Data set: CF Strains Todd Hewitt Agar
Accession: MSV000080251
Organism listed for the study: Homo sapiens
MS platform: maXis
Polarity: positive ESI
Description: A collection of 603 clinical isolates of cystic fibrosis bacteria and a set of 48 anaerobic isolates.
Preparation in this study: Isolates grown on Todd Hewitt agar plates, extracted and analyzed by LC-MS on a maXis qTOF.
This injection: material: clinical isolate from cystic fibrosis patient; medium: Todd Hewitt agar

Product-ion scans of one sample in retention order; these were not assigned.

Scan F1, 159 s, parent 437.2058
| m/z | rel. int. |
|---|---|
| 84.043 | 14 |
| 87.076 | 10 |
| 110.073 | 45 |
| 130.048 | 22 |
| 136.075 | 95 |
| 141.101 | 11 |
| 146.058 | 12 |
| 147.079 | 20 |
| 153.106 | 10 |
| 156.078 | 42 |
| 159.074 | 9 |
| 188.074 | 30 |
| 189.076 | 21 |
| 190.083 | 12 |
| 203.104 | 100 |
| 205.097 | 16 |
| 207.111 | 41 |
| 213.089 | 12 |
| 230.112 | 14 |
| 231.114 | 9 |
| 247.115 | 14 |
| 248.153 | 10 |

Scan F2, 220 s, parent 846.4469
| m/z | rel. int. |
|---|---|
| 229.151 | 11 |
| 230.114 | 100 |
| 231.117 | 21 |
| 244.130 | 9 |
| 260.139 | 8 |
| 285.145 | 16 |
| 312.195 | 10 |
| 329.186 | 14 |
| 356.219 | 12 |
| 398.228 | 25 |
| 455.286 | 13 |
| 482.247 | 21 |
| 497.298 | 20 |
| 518.270 | 8 |
| 533.293 | 11 |
| 581.320 | 28 |
| 582.322 | 13 |
| 599.329 | 12 |
| 617.341 | 25 |
| 618.347 | 10 |
| 684.392 | 10 |
| 846.446 | 12 |

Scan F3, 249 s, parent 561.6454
| m/z | rel. int. |
|---|---|
| 116.042 | 11 |
| 120.052 | 13 |
| 136.041 | 65 |
| 213.034 | 18 |
| 217.080 | 35 |
| 229.097 | 11 |
| 230.057 | 100 |
| 231.060 | 23 |
| 235.086 | 83 |
| 236.092 | 13 |
| 245.069 | 43 |
| 263.072 | 22 |
| 264.083 | 9 |
| 335.084 | 9 |
| 337.140 | 11 |
| 338.137 | 11 |
| 360.106 | 11 |
| 361.103 | 11 |
| 365.128 | 19 |
| 408.092 | 11 |
| 431.113 | 24 |
| 512.116 | 10 |

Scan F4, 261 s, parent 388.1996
| m/z | rel. int. |
|---|---|
| 101.902 | 43 |
| 120.079 | 60 |
| 149.022 | 79 |
| 153.146 | 37 |
| 171.148 | 57 |
| 181.121 | 43 |
| 232.146 | 42 |
| 251.157 | 36 |
| 254.786 | 40 |
| 257.146 | 38 |
| 297.151 | 45 |
| 307.663 | 37 |
| 315.104 | 54 |
| 320.138 | 58 |
| 331.147 | 40 |
| 338.670 | 36 |
| 341.658 | 39 |
| 359.662 | 68 |
| 361.662 | 100 |
| 368.668 | 95 |
| 376.142 | 36 |
| 386.169 | 36 |

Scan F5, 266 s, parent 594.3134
| m/z | rel. int. |
|---|---|
| 212.100 | 11 |
| 227.102 | 8 |
| 230.112 | 7 |
| 244.128 | 9 |
| 245.112 | 100 |
| 246.120 | 9 |
| 268.135 | 10 |
| 284.128 | 6 |
| 315.192 | 10 |
| 321.120 | 7 |
| 337.216 | 7 |
| 342.180 | 20 |
| 348.204 | 8 |
| 356.143 | 7 |
| 455.263 | 20 |
| 456.268 | 12 |
| 472.301 | 7 |
| 536.417 | 7 |
| 555.325 | 11 |
| 566.303 | 7 |
| 583.323 | 28 |
| 584.326 | 16 |

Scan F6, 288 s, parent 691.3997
| m/z | rel. int. |
|---|---|
| 102.058 | 20 |
| 115.035 | 16 |
| 118.086 | 16 |
| 197.121 | 21 |
| 227.104 | 42 |
| 340.697 | 23 |
| 344.177 | 100 |
| 345.180 | 30 |
| 376.233 | 23 |
| 405.210 | 21 |
| 425.250 | 18 |
| 427.271 | 18 |
| 441.271 | 19 |
| 455.259 | 20 |
| 472.280 | 17 |
| 475.783 | 17 |
| 517.213 | 16 |
| 524.311 | 26 |
| 569.433 | 16 |
| 583.323 | 53 |
| 584.328 | 25 |
| 651.375 | 21 |

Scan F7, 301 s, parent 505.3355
| m/z | rel. int. |
|---|---|
| 86.098 | 15 |
| 116.067 | 14 |
| 132.084 | 12 |
| 136.077 | 14 |
| 149.011 | 12 |
| 169.083 | 12 |
| 184.160 | 12 |
| 194.180 | 15 |
| 199.223 | 12 |
| 217.137 | 12 |
| 245.122 | 13 |
| 248.038 | 15 |
| 251.084 | 12 |
| 259.120 | 12 |
| 298.997 | 12 |
| 324.889 | 13 |
| 382.985 | 13 |
| 396.010 | 15 |
| 468.751 | 13 |
| 487.427 | 12 |
| 488.332 | 12 |
| 505.337 | 100 |

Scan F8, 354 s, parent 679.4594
| m/z | rel. int. |
|---|---|
| 101.059 | 18 |
| 130.998 | 12 |
| 149.011 | 13 |
| 175.028 | 12 |
| 185.134 | 14 |
| 187.144 | 13 |
| 245.931 | 12 |
| 247.083 | 13 |
| 290.939 | 12 |
| 319.984 | 20 |
| 330.119 | 13 |
| 344.179 | 18 |
| 349.139 | 13 |
| 390.132 | 14 |
| 419.245 | 12 |
| 425.090 | 13 |
| 472.087 | 12 |
| 479.523 | 15 |
| 494.907 | 14 |
| 550.961 | 15 |
| 586.315 | 12 |
| 679.455 | 100 |

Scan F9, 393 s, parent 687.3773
| m/z | rel. int. |
|---|---|
| 133.095 | 7 |
| 140.076 | 8 |
| 161.887 | 6 |
| 163.055 | 6 |
| 272.258 | 6 |
| 301.146 | 6 |
| 317.140 | 11 |
| 332.091 | 5 |
| 335.152 | 23 |
| 337.164 | 6 |
| 353.163 | 19 |
| 408.922 | 7 |
| 409.190 | 100 |
| 409.282 | 7 |
| 410.195 | 33 |
| 452.829 | 6 |
| 483.983 | 6 |
| 519.135 | 6 |
| 539.154 | 5 |
| 596.331 | 6 |
| 647.022 | 5 |
| 685.443 | 12 |

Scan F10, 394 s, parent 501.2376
| m/z | rel. int. |
|---|---|
| 136.107 | 11 |
| 176.071 | 12 |
| 222.883 | 11 |
| 224.143 | 14 |
| 266.908 | 10 |
| 272.212 | 13 |
| 273.999 | 10 |
| 289.186 | 11 |
| 316.031 | 13 |
| 317.143 | 22 |
| 318.150 | 19 |
| 335.151 | 100 |
| 335.217 | 11 |
| 336.158 | 41 |
| 337.158 | 15 |
| 353.164 | 56 |
| 354.165 | 19 |
| 371.176 | 12 |
| 385.131 | 11 |
| 409.191 | 60 |
| 410.189 | 15 |
| 411.237 | 11 |

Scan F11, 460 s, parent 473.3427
| m/z | rel. int. |
|---|---|
| 88.040 | 9 |
| 175.028 | 10 |
| 227.166 | 10 |
| 233.085 | 6 |
| 249.153 | 8 |
| 251.061 | 11 |
| 261.040 | 8 |
| 288.953 | 6 |
| 302.143 | 13 |
| 310.963 | 11 |
| 339.145 | 6 |
| 345.046 | 8 |
| 349.065 | 7 |
| 374.181 | 8 |
| 394.203 | 6 |
| 395.171 | 6 |
| 406.001 | 7 |
| 416.299 | 14 |
| 431.219 | 8 |
| 437.313 | 6 |
| 471.319 | 6 |
| 473.343 | 100 |

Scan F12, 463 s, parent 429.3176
| m/z | rel. int. |
|---|---|
| 80.946 | 4 |
| 121.110 | 5 |
| 137.060 | 9 |
| 140.067 | 7 |
| 147.972 | 7 |
| 188.949 | 5 |
| 209.187 | 5 |
| 241.194 | 9 |
| 253.148 | 5 |
| 291.985 | 6 |
| 297.912 | 6 |
| 311.296 | 7 |
| 320.678 | 4 |
| 322.725 | 4 |
| 324.341 | 6 |
| 328.104 | 10 |
| 337.208 | 7 |
| 341.195 | 7 |
| 353.248 | 8 |
| 372.253 | 9 |
| 426.432 | 5 |
| 429.319 | 100 |

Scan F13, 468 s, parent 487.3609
| m/z | rel. int. |
|---|---|
| 124.942 | 10 |
| 137.046 | 7 |
| 166.133 | 8 |
| 173.050 | 9 |
| 181.016 | 11 |
| 239.179 | 8 |
| 248.924 | 8 |
| 301.138 | 6 |
| 321.864 | 7 |
| 341.157 | 6 |
| 358.833 | 7 |
| 359.925 | 9 |
| 369.293 | 8 |
| 376.179 | 6 |
| 376.981 | 7 |
| 382.241 | 10 |
| 383.194 | 8 |
| 407.030 | 6 |
| 420.251 | 9 |
| 431.408 | 14 |
| 454.353 | 8 |
| 487.359 | 100 |

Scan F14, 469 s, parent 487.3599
| m/z | rel. int. |
|---|---|
| 124.079 | 10 |
| 163.159 | 9 |
| 172.086 | 12 |
| 196.240 | 9 |
| 219.118 | 9 |
| 225.085 | 11 |
| 238.850 | 10 |
| 283.092 | 8 |
| 285.173 | 10 |
| 311.250 | 11 |
| 315.250 | 15 |
| 319.163 | 9 |
| 349.172 | 10 |
| 351.978 | 8 |
| 371.160 | 9 |
| 415.079 | 10 |
| 431.301 | 12 |
| 446.921 | 8 |
| 450.421 | 8 |
| 474.010 | 10 |
| 477.753 | 8 |
| 487.358 | 100 |

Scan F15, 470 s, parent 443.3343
| m/z | rel. int. |
|---|---|
| 95.082 | 9 |
| 139.150 | 12 |
| 157.044 | 10 |
| 162.122 | 12 |
| 188.149 | 12 |
| 190.090 | 14 |
| 226.043 | 10 |
| 227.144 | 11 |
| 240.901 | 15 |
| 277.061 | 10 |
| 278.957 | 9 |
| 283.260 | 10 |
| 284.271 | 17 |
| 297.198 | 14 |
| 300.285 | 9 |
| 340.316 | 20 |
| 343.143 | 10 |
| 344.659 | 12 |
| 440.407 | 11 |
| 441.400 | 13 |
| 441.780 | 9 |
| 443.335 | 100 |

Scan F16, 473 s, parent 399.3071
| m/z | rel. int. |
|---|---|
| 104.056 | 15 |
| 109.098 | 9 |
| 143.109 | 20 |
| 190.952 | 14 |
| 199.139 | 17 |
| 234.876 | 15 |
| 253.056 | 10 |
| 323.207 | 14 |
| 343.221 | 10 |
| 359.255 | 11 |
| 397.284 | 8 |
| 399.307 | 100 |

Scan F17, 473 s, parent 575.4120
| m/z | rel. int. |
|---|---|
| 82.983 | 17 |
| 86.098 | 15 |
| 140.957 | 11 |
| 176.065 | 16 |
| 204.064 | 14 |
| 224.855 | 13 |
| 242.282 | 10 |
| 265.118 | 12 |
| 297.068 | 10 |
| 337.219 | 12 |
| 344.932 | 13 |
| 383.981 | 10 |
| 388.211 | 11 |
| 391.025 | 10 |
| 449.199 | 10 |
| 461.214 | 13 |
| 482.017 | 10 |
| 559.261 | 12 |
| 568.665 | 9 |
| 573.144 | 10 |
| 573.382 | 11 |
| 575.411 | 100 |

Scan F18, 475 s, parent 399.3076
| m/z | rel. int. |
|---|---|
| 145.015 | 12 |
| 195.028 | 9 |
| 246.755 | 7 |
| 264.268 | 16 |
| 276.952 | 10 |
| 299.262 | 10 |
| 324.026 | 7 |
| 338.059 | 6 |
| 343.855 | 9 |
| 344.010 | 9 |
| 382.354 | 13 |
| 399.307 | 100 |

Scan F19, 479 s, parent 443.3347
| m/z | rel. int. |
|---|---|
| 122.095 | 9 |
| 123.118 | 11 |
| 140.064 | 12 |
| 141.879 | 16 |
| 161.099 | 10 |
| 175.028 | 11 |
| 176.060 | 13 |
| 189.170 | 9 |
| 230.914 | 10 |
| 253.186 | 12 |
| 260.161 | 11 |
| 310.018 | 10 |
| 334.127 | 11 |
| 340.344 | 11 |
| 362.189 | 10 |
| 383.253 | 12 |
| 387.174 | 11 |
| 387.241 | 10 |
| 397.260 | 12 |
| 422.422 | 10 |
| 441.397 | 12 |
| 443.336 | 100 |

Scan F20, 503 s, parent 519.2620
| m/z | rel. int. |
|---|---|
| 80.946 | 14 |
| 94.069 | 16 |
| 105.875 | 14 |
| 167.031 | 11 |
| 177.088 | 11 |
| 213.011 | 13 |
| 244.838 | 14 |
| 251.046 | 12 |
| 266.879 | 17 |
| 291.133 | 13 |
| 307.108 | 27 |
| 308.134 | 16 |
| 309.209 | 14 |
| 364.168 | 11 |
| 386.841 | 11 |
| 406.245 | 12 |
| 428.301 | 11 |
| 475.835 | 15 |
| 512.467 | 12 |
| 516.348 | 21 |
| 517.363 | 14 |
| 519.256 | 100 |

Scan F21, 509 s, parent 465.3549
| m/z | rel. int. |
|---|---|
| 81.071 | 6 |
| 85.064 | 13 |
| 97.105 | 7 |
| 102.089 | 7 |
| 146.027 | 5 |
| 176.063 | 6 |
| 199.110 | 7 |
| 233.015 | 6 |
| 255.166 | 6 |
| 296.913 | 8 |
| 311.295 | 31 |
| 311.345 | 7 |
| 313.210 | 5 |
| 328.321 | 14 |
| 351.244 | 5 |
| 353.225 | 13 |
| 368.354 | 33 |
| 369.345 | 5 |
| 369.390 | 6 |
| 389.226 | 7 |
| 396.202 | 6 |
| 465.355 | 100 |

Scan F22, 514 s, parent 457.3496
| m/z | rel. int. |
|---|---|
| 85.072 | 13 |
| 95.100 | 14 |
| 101.061 | 14 |
| 121.974 | 7 |
| 133.100 | 12 |
| 171.097 | 11 |
| 185.121 | 11 |
| 252.124 | 9 |
| 256.073 | 9 |
| 295.228 | 7 |
| 338.900 | 11 |
| 344.227 | 8 |
| 379.015 | 7 |
| 410.141 | 8 |
| 422.504 | 5 |
| 433.174 | 9 |
| 443.265 | 11 |
| 454.184 | 8 |
| 454.367 | 6 |
| 454.447 | 10 |
| 457.350 | 100 |

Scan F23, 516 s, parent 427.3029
| m/z | rel. int. |
|---|---|
| 93.068 | 5 |
| 135.114 | 3 |
| 166.980 | 5 |
| 184.891 | 5 |
| 191.032 | 7 |
| 210.977 | 3 |
| 224.248 | 3 |
| 226.956 | 4 |
| 229.139 | 3 |
| 246.072 | 4 |
| 264.857 | 6 |
| 276.966 | 3 |
| 298.200 | 6 |
| 299.183 | 5 |
| 324.334 | 3 |
| 333.353 | 3 |
| 339.219 | 6 |
| 340.336 | 3 |
| 385.166 | 3 |
| 407.088 | 3 |
| 425.287 | 100 |
| 427.298 | 22 |

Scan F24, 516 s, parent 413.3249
| m/z | rel. int. |
|---|---|
| 105.067 | 10 |
| 109.045 | 11 |
| 119.084 | 10 |
| 129.056 | 9 |
| 150.052 | 12 |
| 153.053 | 9 |
| 160.033 | 7 |
| 162.140 | 8 |
| 164.919 | 9 |
| 204.874 | 8 |
| 220.227 | 10 |
| 230.024 | 8 |
| 238.955 | 13 |
| 242.855 | 9 |
| 293.973 | 7 |
| 327.068 | 9 |
| 350.336 | 10 |
| 358.183 | 7 |
| 370.361 | 8 |
| 393.857 | 9 |
| 408.340 | 8 |
| 413.323 | 100 |

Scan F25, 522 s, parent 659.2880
| m/z | rel. int. |
|---|---|
| 143.083 | 11 |
| 162.046 | 14 |
| 235.044 | 12 |
| 244.043 | 13 |
| 280.151 | 12 |
| 307.077 | 13 |
| 335.130 | 11 |
| 338.172 | 12 |
| 402.288 | 12 |
| 412.193 | 16 |
| 430.972 | 12 |
| 439.202 | 13 |
| 485.174 | 14 |
| 495.262 | 46 |
| 496.268 | 13 |
| 551.242 | 11 |
| 551.330 | 35 |
| 584.277 | 11 |
| 602.426 | 12 |
| 607.403 | 16 |
| 656.418 | 13 |
| 659.289 | 100 |

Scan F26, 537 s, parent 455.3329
| m/z | rel. int. |
|---|---|
| 124.084 | 17 |
| 149.062 | 16 |
| 165.059 | 12 |
| 169.057 | 10 |
| 171.899 | 9 |
| 176.063 | 9 |
| 181.057 | 14 |
| 184.884 | 8 |
| 185.010 | 8 |
| 205.199 | 18 |
| 211.058 | 12 |
| 251.162 | 12 |
| 312.223 | 8 |
| 333.099 | 9 |
| 335.138 | 9 |
| 353.215 | 9 |
| 375.205 | 12 |
| 383.346 | 8 |
| 413.255 | 9 |
| 453.215 | 11 |
| 453.304 | 9 |
| 455.331 | 100 |

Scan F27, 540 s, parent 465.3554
| m/z | rel. int. |
|---|---|
| 88.076 | 17 |
| 97.100 | 13 |
| 119.085 | 10 |
| 182.894 | 14 |
| 184.886 | 11 |
| 187.039 | 12 |
| 227.766 | 8 |
| 237.109 | 9 |
| 237.133 | 13 |
| 250.151 | 18 |
| 285.204 | 7 |
| 312.136 | 8 |
| 329.211 | 11 |
| 353.234 | 13 |
| 354.273 | 8 |
| 355.082 | 9 |
| 369.314 | 10 |
| 377.195 | 11 |
| 457.883 | 8 |
| 462.304 | 8 |
| 463.330 | 11 |
| 465.354 | 100 |

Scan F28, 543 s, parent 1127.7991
| m/z | rel. int. |
|---|---|
| 203.139 | 4 |
| 289.149 | 3 |
| 333.168 | 4 |
| 356.889 | 4 |
| 363.666 | 3 |
| 369.092 | 5 |
| 380.948 | 3 |
| 401.447 | 4 |
| 458.793 | 5 |
| 463.347 | 4 |
| 464.318 | 4 |
| 464.353 | 4 |
| 464.696 | 4 |
| 465.354 | 100 |
| 465.438 | 4 |
| 466.309 | 3 |
| 466.355 | 53 |
| 466.413 | 8 |
| 467.357 | 11 |
| 468.443 | 4 |
| 469.305 | 3 |
| 797.469 | 6 |

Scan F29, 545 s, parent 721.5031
| m/z | rel. int. |
|---|---|
| 95.084 | 14 |
| 184.070 | 11 |
| 226.944 | 11 |
| 284.808 | 11 |
| 301.121 | 14 |
| 372.709 | 12 |
| 378.201 | 13 |
| 390.258 | 12 |
| 551.328 | 19 |
| 552.331 | 22 |
| 576.508 | 22 |
| 577.519 | 45 |
| 577.621 | 12 |
| 578.516 | 43 |
| 578.572 | 15 |
| 579.519 | 14 |
| 580.526 | 13 |
| 603.406 | 15 |
| 607.398 | 20 |
| 663.450 | 36 |
| 685.431 | 100 |
| 718.454 | 22 |

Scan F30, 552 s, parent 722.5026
| m/z | rel. int. |
|---|---|
| 140.962 | 5 |
| 176.063 | 5 |
| 208.888 | 5 |
| 306.175 | 7 |
| 403.321 | 5 |
| 468.448 | 6 |
| 495.258 | 6 |
| 551.035 | 5 |
| 551.324 | 7 |
| 577.524 | 11 |
| 578.528 | 5 |
| 607.393 | 10 |
| 608.402 | 9 |
| 610.350 | 5 |
| 611.893 | 5 |
| 664.460 | 5 |
| 665.467 | 5 |
| 671.165 | 5 |
| 685.435 | 100 |
| 686.440 | 17 |
| 686.792 | 5 |
| 703.449 | 5 |

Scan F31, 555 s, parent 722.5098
| m/z | rel. int. |
|---|---|
| 79.052 | 7 |
| 111.118 | 9 |
| 134.999 | 7 |
| 170.902 | 10 |
| 195.058 | 10 |
| 198.917 | 7 |
| 211.896 | 8 |
| 256.961 | 7 |
| 279.127 | 8 |
| 333.168 | 9 |
| 339.281 | 7 |
| 424.156 | 7 |
| 457.240 | 7 |
| 531.712 | 7 |
| 577.524 | 13 |
| 578.523 | 12 |
| 579.529 | 7 |
| 607.394 | 8 |
| 664.448 | 9 |
| 670.487 | 7 |
| 685.435 | 100 |
| 686.432 | 23 |

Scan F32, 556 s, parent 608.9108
| m/z | rel. int. |
|---|---|
| 87.043 | 74 |
| 107.970 | 89 |
| 145.082 | 77 |
| 158.987 | 83 |
| 175.031 | 71 |
| 177.133 | 73 |
| 184.889 | 71 |
| 200.122 | 81 |
| 203.125 | 85 |
| 208.105 | 100 |
| 229.143 | 81 |
| 261.164 | 84 |
| 290.137 | 65 |
| 298.857 | 73 |
| 336.760 | 69 |
| 381.322 | 61 |
| 417.248 | 79 |
| 428.986 | 70 |
| 440.963 | 84 |
| 515.335 | 74 |
| 591.358 | 71 |
| 591.494 | 80 |

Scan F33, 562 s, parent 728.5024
| m/z | rel. int. |
|---|---|
| 117.088 | 4 |
| 145.096 | 3 |
| 210.111 | 3 |
| 418.289 | 2 |
| 422.957 | 2 |
| 458.869 | 2 |
| 487.336 | 2 |
| 505.350 | 2 |
| 542.793 | 2 |
| 614.305 | 2 |
| 618.382 | 2 |
| 685.334 | 2 |
| 685.434 | 100 |
| 685.590 | 2 |
| 686.439 | 43 |
| 686.606 | 2 |
| 687.440 | 11 |
| 690.210 | 2 |
| 690.795 | 2 |
| 703.439 | 2 |
| 704.460 | 4 |
| 728.497 | 8 |

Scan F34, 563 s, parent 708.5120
| m/z | rel. int. |
|---|---|
| 123.114 | 10 |
| 184.888 | 11 |
| 223.849 | 11 |
| 233.176 | 10 |
| 358.114 | 10 |
| 478.984 | 10 |
| 495.142 | 14 |
| 495.261 | 31 |
| 496.269 | 14 |
| 515.500 | 10 |
| 522.320 | 10 |
| 551.325 | 75 |
| 552.337 | 30 |
| 564.496 | 11 |
| 571.465 | 12 |
| 607.390 | 84 |
| 608.395 | 52 |
| 609.398 | 20 |
| 663.450 | 100 |
| 664.456 | 36 |
| 665.468 | 12 |
| 705.445 | 10 |

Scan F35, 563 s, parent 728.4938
| m/z | rel. int. |
|---|---|
| 117.089 | 8 |
| 157.129 | 2 |
| 166.090 | 3 |
| 175.992 | 2 |
| 186.126 | 2 |
| 200.122 | 3 |
| 211.026 | 3 |
| 215.143 | 2 |
| 216.142 | 2 |
| 271.265 | 2 |
| 273.187 | 3 |
| 295.142 | 2 |
| 299.024 | 2 |
| 572.706 | 2 |
| 589.502 | 2 |
| 663.023 | 2 |
| 685.435 | 100 |
| 686.440 | 44 |
| 686.526 | 4 |
| 687.442 | 16 |
| 688.443 | 4 |
| 728.488 | 9 |

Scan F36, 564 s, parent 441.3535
| m/z | rel. int. |
|---|---|
| 135.003 | 11 |
| 148.117 | 8 |
| 163.044 | 14 |
| 182.891 | 14 |
| 184.887 | 11 |
| 206.017 | 10 |
| 231.976 | 14 |
| 242.258 | 9 |
| 295.242 | 11 |
| 337.960 | 6 |
| 340.340 | 11 |
| 391.812 | 12 |
| 399.268 | 11 |
| 401.288 | 7 |
| 428.298 | 7 |
| 439.402 | 8 |
| 441.354 | 100 |

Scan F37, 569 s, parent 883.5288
| m/z | rel. int. |
|---|---|
| 162.075 | 16 |
| 184.074 | 11 |
| 185.069 | 11 |
| 203.142 | 14 |
| 217.107 | 12 |
| 342.759 | 11 |
| 353.012 | 12 |
| 369.802 | 12 |
| 472.244 | 11 |
| 488.708 | 12 |
| 538.808 | 13 |
| 549.481 | 17 |
| 551.356 | 13 |
| 577.509 | 25 |
| 578.519 | 17 |
| 581.233 | 11 |
| 582.307 | 11 |
| 662.751 | 11 |
| 685.431 | 21 |
| 686.434 | 15 |
| 840.450 | 13 |
| 883.532 | 100 |

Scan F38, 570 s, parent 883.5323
| m/z | rel. int. |
|---|---|
| 84.075 | 16 |
| 117.092 | 16 |
| 175.043 | 14 |
| 179.122 | 17 |
| 184.073 | 42 |
| 184.880 | 15 |
| 185.078 | 18 |
| 188.092 | 17 |
| 223.135 | 16 |
| 274.967 | 15 |
| 286.064 | 23 |
| 327.805 | 14 |
| 472.242 | 17 |
| 475.176 | 14 |
| 528.288 | 18 |
| 563.216 | 16 |
| 575.512 | 16 |
| 620.990 | 14 |
| 656.425 | 14 |
| 675.344 | 19 |
| 685.430 | 27 |
| 883.531 | 100 |

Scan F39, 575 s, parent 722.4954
| m/z | rel. int. |
|---|---|
| 116.079 | 7 |
| 214.136 | 7 |
| 251.061 | 6 |
| 255.166 | 6 |
| 265.280 | 7 |
| 385.185 | 6 |
| 394.251 | 8 |
| 447.288 | 6 |
| 494.364 | 7 |
| 495.262 | 20 |
| 522.629 | 7 |
| 551.330 | 20 |
| 552.332 | 16 |
| 577.508 | 9 |
| 605.478 | 6 |
| 607.397 | 20 |
| 608.399 | 10 |
| 663.454 | 28 |
| 664.450 | 21 |
| 685.435 | 100 |
| 685.583 | 6 |
| 686.434 | 26 |

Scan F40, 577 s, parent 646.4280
| m/z | rel. int. |
|---|---|
| 90.976 | 9 |
| 150.956 | 7 |
| 177.090 | 7 |
| 184.891 | 9 |
| 210.985 | 8 |
| 223.090 | 9 |
| 234.149 | 21 |
| 235.144 | 13 |
| 241.114 | 10 |
| 247.102 | 8 |
| 262.146 | 16 |
| 280.153 | 8 |
| 281.155 | 10 |
| 460.292 | 8 |
| 474.279 | 12 |
| 534.303 | 20 |
| 535.295 | 10 |
| 536.315 | 8 |
| 586.408 | 22 |
| 587.414 | 12 |
| 590.391 | 13 |
| 646.429 | 100 |

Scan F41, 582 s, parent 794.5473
| m/z | rel. int. |
|---|---|
| 130.094 | 13 |
| 130.161 | 30 |
| 132.103 | 20 |
| 133.106 | 16 |
| 185.072 | 16 |
| 206.102 | 15 |
| 215.146 | 13 |
| 302.212 | 14 |
| 343.755 | 13 |
| 439.215 | 13 |
| 452.246 | 15 |
| 495.262 | 25 |
| 548.998 | 14 |
| 551.322 | 59 |
| 552.332 | 18 |
| 560.392 | 13 |
| 605.478 | 15 |
| 606.251 | 14 |
| 607.387 | 93 |
| 608.396 | 50 |
| 663.456 | 100 |
| 664.454 | 38 |

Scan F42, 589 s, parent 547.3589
| m/z | rel. int. |
|---|---|
| 60.014 | 8 |
| 107.087 | 9 |
| 112.084 | 8 |
| 150.986 | 8 |
| 156.142 | 8 |
| 157.083 | 100 |
| 163.146 | 14 |
| 172.011 | 9 |
| 188.155 | 7 |
| 205.159 | 12 |
| 269.082 | 8 |
| 278.138 | 9 |
| 287.205 | 8 |
| 302.140 | 7 |
| 303.164 | 8 |
| 320.148 | 8 |
| 380.177 | 8 |
| 408.315 | 8 |
| 413.265 | 89 |
| 498.447 | 8 |
| 531.446 | 11 |
| 545.371 | 7 |

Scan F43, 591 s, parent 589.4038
| m/z | rel. int. |
|---|---|
| 65.936 | 8 |
| 97.064 | 8 |
| 149.028 | 7 |
| 189.019 | 10 |
| 199.130 | 100 |
| 200.133 | 16 |
| 202.182 | 7 |
| 223.058 | 7 |
| 309.125 | 7 |
| 332.231 | 7 |
| 342.775 | 7 |
| 346.824 | 7 |
| 413.260 | 15 |
| 414.268 | 11 |
| 415.338 | 7 |
| 465.209 | 10 |
| 478.222 | 7 |
| 518.337 | 9 |
| 551.336 | 11 |
| 551.417 | 7 |
| 587.458 | 7 |
| 587.536 | 9 |

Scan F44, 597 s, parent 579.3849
| m/z | rel. int. |
|---|---|
| 87.045 | 10 |
| 153.052 | 9 |
| 184.891 | 13 |
| 184.910 | 10 |
| 193.125 | 10 |
| 253.104 | 10 |
| 323.851 | 10 |
| 331.219 | 10 |
| 376.384 | 11 |
| 405.216 | 11 |
| 413.267 | 10 |
| 465.243 | 15 |
| 467.270 | 12 |
| 468.277 | 14 |
| 521.297 | 10 |
| 533.460 | 10 |
| 537.305 | 12 |
| 559.336 | 11 |
| 564.208 | 10 |
| 577.368 | 44 |
| 577.419 | 14 |
| 579.384 | 100 |

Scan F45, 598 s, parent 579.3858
| m/z | rel. int. |
|---|---|
| 153.077 | 14 |
| 157.087 | 13 |
| 184.886 | 23 |
| 193.086 | 15 |
| 195.106 | 12 |
| 203.187 | 12 |
| 211.092 | 16 |
| 231.237 | 15 |
| 243.115 | 12 |
| 248.902 | 13 |
| 248.968 | 12 |
| 255.116 | 12 |
| 283.279 | 12 |
| 284.819 | 13 |
| 299.310 | 12 |
| 330.658 | 13 |
| 409.199 | 13 |
| 421.303 | 12 |
| 467.251 | 13 |
| 509.623 | 13 |
| 577.367 | 48 |
| 579.383 | 100 |

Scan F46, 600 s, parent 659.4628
| m/z | rel. int. |
|---|---|
| 81.068 | 7 |
| 223.145 | 11 |
| 263.212 | 6 |
| 269.147 | 9 |
| 274.141 | 7 |
| 279.090 | 6 |
| 292.148 | 11 |
| 335.199 | 6 |
| 353.205 | 7 |
| 381.279 | 11 |
| 445.263 | 6 |
| 487.310 | 8 |
| 495.265 | 22 |
| 547.325 | 8 |
| 548.323 | 6 |
| 551.327 | 8 |
| 577.456 | 10 |
| 578.464 | 7 |
| 599.435 | 16 |
| 600.435 | 13 |
| 607.382 | 8 |
| 659.459 | 100 |

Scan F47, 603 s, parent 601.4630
| m/z | rel. int. |
|---|---|
| 135.005 | 11 |
| 149.096 | 8 |
| 161.131 | 9 |
| 166.998 | 12 |
| 209.026 | 10 |
| 213.002 | 14 |
| 276.155 | 11 |
| 283.270 | 13 |
| 284.828 | 8 |
| 295.108 | 9 |
| 295.186 | 11 |
| 322.164 | 8 |
| 354.818 | 8 |
| 413.262 | 9 |
| 436.963 | 8 |
| 475.401 | 8 |
| 491.261 | 9 |
| 493.298 | 8 |
| 575.458 | 8 |
| 579.356 | 8 |
| 598.425 | 9 |
| 601.463 | 100 |

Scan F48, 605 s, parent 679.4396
| m/z | rel. int. |
|---|---|
| 117.088 | 23 |
| 157.137 | 17 |
| 195.105 | 17 |
| 208.908 | 21 |
| 209.084 | 26 |
| 237.113 | 17 |
| 239.088 | 27 |
| 257.094 | 16 |
| 295.145 | 18 |
| 313.164 | 29 |
| 473.262 | 17 |
| 495.262 | 28 |
| 537.309 | 21 |
| 551.323 | 34 |
| 561.844 | 22 |
| 609.933 | 21 |
| 617.401 | 24 |
| 631.396 | 19 |
| 646.410 | 17 |
| 663.457 | 17 |
| 677.413 | 46 |
| 679.437 | 100 |

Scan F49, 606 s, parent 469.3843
| m/z | rel. int. |
|---|---|
| 80.948 | 6 |
| 97.103 | 5 |
| 151.106 | 5 |
| 181.943 | 5 |
| 184.889 | 5 |
| 185.888 | 5 |
| 198.968 | 5 |
| 215.126 | 6 |
| 220.038 | 6 |
| 241.269 | 4 |
| 246.191 | 5 |
| 254.114 | 5 |
| 255.053 | 4 |
| 258.125 | 4 |
| 265.083 | 8 |
| 302.213 | 6 |
| 355.077 | 5 |
| 357.167 | 5 |
| 427.307 | 5 |
| 467.160 | 7 |
| 467.368 | 5 |
| 469.386 | 100 |

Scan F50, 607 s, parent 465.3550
| m/z | rel. int. |
|---|---|
| 90.978 | 62 |
| 130.085 | 62 |
| 132.100 | 45 |
| 151.113 | 60 |
| 152.075 | 79 |
| 175.038 | 44 |
| 197.049 | 50 |
| 210.089 | 55 |
| 229.106 | 63 |
| 235.123 | 77 |
| 239.201 | 69 |
| 284.905 | 42 |
| 293.254 | 64 |
| 301.205 | 53 |
| 360.957 | 53 |
| 385.377 | 47 |
| 419.339 | 55 |
| 423.280 | 67 |
| 428.417 | 71 |
| 450.409 | 62 |
| 463.297 | 44 |
| 465.355 | 100 |

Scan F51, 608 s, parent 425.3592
| m/z | rel. int. |
|---|---|
| 109.099 | 7 |
| 120.093 | 9 |
| 125.138 | 5 |
| 165.018 | 6 |
| 177.109 | 7 |
| 202.953 | 5 |
| 234.749 | 9 |
| 300.243 | 8 |
| 355.280 | 5 |
| 364.395 | 5 |
| 368.337 | 6 |
| 406.126 | 3 |
| 409.711 | 4 |
| 422.517 | 3 |
| 423.334 | 4 |
| 425.360 | 100 |

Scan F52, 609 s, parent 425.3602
| m/z | rel. int. |
|---|---|
| 149.021 | 3 |
| 153.032 | 3 |
| 229.138 | 3 |
| 254.180 | 2 |
| 284.818 | 2 |
| 332.660 | 2 |
| 377.210 | 3 |
| 380.301 | 1 |
| 396.262 | 2 |
| 402.759 | 1 |
| 405.432 | 2 |
| 407.328 | 2 |
| 411.668 | 2 |
| 418.041 | 2 |
| 420.117 | 1 |
| 421.250 | 2 |
| 423.146 | 2 |
| 425.360 | 100 |

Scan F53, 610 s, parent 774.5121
| m/z | rel. int. |
|---|---|
| 219.173 | 12 |
| 269.858 | 8 |
| 277.109 | 7 |
| 295.118 | 10 |
| 306.171 | 8 |
| 316.153 | 11 |
| 334.164 | 14 |
| 334.210 | 8 |
| 335.168 | 7 |
| 421.287 | 8 |
| 429.281 | 7 |
| 482.315 | 7 |
| 505.332 | 8 |
| 712.466 | 7 |
| 714.483 | 22 |
| 715.466 | 11 |
| 718.529 | 7 |
| 722.836 | 9 |
| 744.639 | 8 |
| 772.036 | 14 |
| 772.493 | 16 |
| 774.512 | 100 |

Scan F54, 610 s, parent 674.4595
| m/z | rel. int. |
|---|---|
| 127.073 | 13 |
| 150.090 | 16 |
| 200.181 | 12 |
| 203.129 | 13 |
| 219.065 | 13 |
| 239.092 | 47 |
| 247.111 | 13 |
| 258.106 | 12 |
| 265.202 | 12 |
| 285.832 | 15 |
| 294.135 | 40 |
| 298.684 | 13 |
| 335.220 | 21 |
| 336.217 | 28 |
| 351.039 | 12 |
| 361.236 | 20 |
| 421.257 | 18 |
| 422.277 | 18 |
| 422.336 | 13 |
| 469.275 | 14 |
| 477.326 | 26 |
| 674.461 | 100 |

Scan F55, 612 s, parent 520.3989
| m/z | rel. int. |
|---|---|
| 85.068 | 9 |
| 120.004 | 11 |
| 123.083 | 8 |
| 145.096 | 9 |
| 148.073 | 14 |
| 163.116 | 11 |
| 191.102 | 19 |
| 200.107 | 9 |
| 209.116 | 23 |
| 210.138 | 10 |
| 211.130 | 12 |
| 219.098 | 13 |
| 232.133 | 29 |
| 250.142 | 100 |
| 251.150 | 16 |
| 254.151 | 11 |
| 278.140 | 28 |
| 296.147 | 9 |
| 299.337 | 9 |
| 408.269 | 13 |
| 456.338 | 9 |
| 520.394 | 23 |

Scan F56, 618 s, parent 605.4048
| m/z | rel. int. |
|---|---|
| 84.083 | 15 |
| 184.886 | 15 |
| 197.076 | 14 |
| 225.077 | 45 |
| 229.153 | 14 |
| 277.183 | 13 |
| 311.275 | 16 |
| 322.164 | 25 |
| 371.262 | 18 |
| 381.147 | 14 |
| 421.277 | 14 |
| 446.243 | 16 |
| 451.312 | 14 |
| 487.339 | 15 |
| 493.276 | 29 |
| 495.277 | 24 |
| 545.390 | 20 |
| 551.327 | 23 |
| 602.427 | 36 |
| 603.400 | 40 |
| 603.487 | 22 |
| 605.399 | 100 |

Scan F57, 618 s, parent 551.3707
| m/z | rel. int. |
|---|---|
| 107.963 | 86 |
| 118.097 | 100 |
| 152.153 | 78 |
| 157.082 | 65 |
| 175.128 | 75 |
| 177.064 | 69 |
| 183.093 | 73 |
| 205.147 | 69 |
| 216.931 | 68 |
| 238.163 | 69 |
| 250.259 | 84 |
| 263.244 | 78 |
| 313.203 | 67 |
| 394.408 | 73 |
| 449.237 | 65 |
| 465.407 | 67 |
| 510.383 | 62 |
| 536.305 | 65 |
| 540.055 | 85 |
| 548.411 | 72 |
| 548.491 | 62 |
| 549.273 | 67 |

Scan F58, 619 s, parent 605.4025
| m/z | rel. int. |
|---|---|
| 135.008 | 16 |
| 136.093 | 14 |
| 179.071 | 16 |
| 225.078 | 46 |
| 227.090 | 35 |
| 266.168 | 15 |
| 281.140 | 15 |
| 286.909 | 15 |
| 433.259 | 18 |
| 467.207 | 15 |
| 489.998 | 14 |
| 491.315 | 40 |
| 493.279 | 30 |
| 494.279 | 25 |
| 495.269 | 20 |
| 496.286 | 15 |
| 545.391 | 17 |
| 558.552 | 14 |
| 602.436 | 30 |
| 603.406 | 57 |
| 603.438 | 77 |
| 605.402 | 100 |

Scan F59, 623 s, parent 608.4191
| m/z | rel. int. |
|---|---|
| 132.099 | 13 |
| 146.087 | 14 |
| 157.087 | 16 |
| 202.856 | 13 |
| 206.127 | 15 |
| 221.050 | 19 |
| 227.054 | 12 |
| 227.091 | 12 |
| 243.127 | 13 |
| 259.080 | 15 |
| 279.156 | 16 |
| 318.811 | 14 |
| 337.959 | 13 |
| 451.383 | 14 |
| 525.377 | 14 |
| 555.280 | 14 |
| 585.396 | 17 |
| 597.618 | 15 |
| 605.401 | 100 |
| 605.667 | 13 |
| 606.404 | 68 |
| 608.421 | 57 |

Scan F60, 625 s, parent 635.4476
| m/z | rel. int. |
|---|---|
| 107.976 | 14 |
| 115.073 | 14 |
| 147.177 | 13 |
| 157.090 | 20 |
| 169.114 | 14 |
| 299.313 | 14 |
| 302.826 | 14 |
| 363.162 | 14 |
| 399.200 | 14 |
| 409.191 | 15 |
| 411.199 | 23 |
| 420.235 | 16 |
| 472.809 | 16 |
| 475.296 | 21 |
| 497.292 | 17 |
| 521.314 | 21 |
| 522.313 | 14 |
| 523.318 | 31 |
| 582.481 | 14 |
| 631.411 | 14 |
| 633.435 | 100 |
| 635.451 | 70 |
